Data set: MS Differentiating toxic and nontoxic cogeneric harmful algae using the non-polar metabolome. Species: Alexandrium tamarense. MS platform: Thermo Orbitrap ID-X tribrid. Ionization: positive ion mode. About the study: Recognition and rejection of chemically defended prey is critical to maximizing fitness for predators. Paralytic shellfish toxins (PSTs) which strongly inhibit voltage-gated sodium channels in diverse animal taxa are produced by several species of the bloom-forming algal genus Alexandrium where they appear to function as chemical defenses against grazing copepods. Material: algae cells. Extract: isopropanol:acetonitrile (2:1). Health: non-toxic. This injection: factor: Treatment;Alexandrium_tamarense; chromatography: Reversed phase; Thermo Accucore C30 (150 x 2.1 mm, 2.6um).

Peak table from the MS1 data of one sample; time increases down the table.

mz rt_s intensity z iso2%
734.557 239 4.0e5 1 -
786.588 240 3.4e6 1 11
794.578 240 9.4e5 1 -
522.597 240 9.3e5 1 -
774.549 240 5.2e5 1 -
1241.985 240 5.0e5 1 -
815.724 240 1.2e6 1 20
470.504 241 3.9e6 1 4
447.428 241 1.9e6 1 -
469.484 241 1.5e6 1 -
498.536 241 1.4e6 1 -
936.991 241 9.6e5 1 28
871.868 241 8.5e5 1 -
606.509 241 5.7e5 1 -
1365.966 241 5.2e5 1 55
483.500 241 4.6e5 - -
860.588 241 2.2e6 1 -
941.527 241 1.4e6 1 -
654.509 241 1.1e6 1 -
1007.873 241 9.9e5 1 21
985.891 241 7.0e5 1 -
628.494 242 1.8e6 1 10
583.433 242 1.4e6 1 -
842.650 242 8.9e5 1 -
1640.143 242 5.4e5 1 64
561.451 242 5.1e5 1 -
951.584 242 4.3e5 1 -
749.518 243 2.3e6 1 10
754.583 243 1.3e6 1 -
845.586 243 1.2e6 1 26
822.586 243 1.1e6 - -
676.537 243 1.0e6 - -
867.568 243 4.0e5 1 -
658.508 243 2.5e6 1 -
852.635 243 1.3e6 1 21
1646.201 243 5.9e5 1 36
772.594 243 4.5e5 1 -
913.586 244 1.9e6 1 17
675.534 244 3.0e6 1 10
1222.849 245 7.9e5 1 42
752.604 245 1.6e6 1 13
1194.818 245 1.6e6 1 49
760.557 245 1.2e6 1 12
937.569 245 6.2e5 - -
924.692 245 5.5e5 - -
606.928 245 4.3e5 2 -
817.511 246 8.5e5 1 12
448.451 246 1.1e6 1 -
604.494 246 5.3e5 - -
839.493 246 4.1e5 1 -
684.523 247 9.4e5 1 -
694.496 247 9.1e5 1 -
938.572 247 4.7e5 1 -
732.556 247 2.2e6 1 15
701.550 247 1.8e6 1 11
708.512 247 1.0e6 1 11
451.462 247 9.5e5 1 5
709.480 248 2.3e6 1 16
538.567 248 4.9e5 1 -
794.578 249 7.8e5 - -
780.562 249 2.4e6 1 16
630.509 250 4.2e6 1 10
814.619 250 4.1e6 1 17
949.568 250 1.1e6 1 19
838.571 250 8.9e5 1 -
658.541 250 8.1e5 1 -
800.529 250 1.4e6 1 20
635.465 250 1.0e6 1 9
778.547 250 9.2e5 1 -
891.563 250 5.6e5 1 16
413.266 250 4.8e5 1 -
602.514 250 4.3e5 1 -
764.625 251 4.6e5 1 -
714.588 251 4.1e5 1 -
790.539 251 2.1e6 1 15
1000.724 251 1.1e6 1 26
1014.739 251 6.6e5 1 27
930.645 252 1.2e6 1 19
958.677 252 1.1e6 1 30
935.601 252 4.2e5 1 19
567.420 252 3.9e5 1 -
425.447 252 3.7e6 1 -
826.619 252 2.3e6 1 19
512.551 252 1.6e6 1 6
526.567 252 9.1e5 1 14
764.544 254 1.6e6 1 9
788.565 254 1.0e6 1 17
748.572 254 4.0e5 1 -
786.624 255 1.6e6 1 13
772.572 255 6.8e5 - -
864.619 255 4.0e5 1 -
518.478 256 9.7e5 1 -
802.619 256 8.7e5 1 24
663.499 256 1.0e6 1 10
701.454 256 7.9e5 1 13
451.462 256 4.1e5 - -
798.609 257 2.4e6 1 -
604.494 257 1.2e6 1 11
1438.024 257 7.0e5 1 37
335.258 257 6.2e5 1 -
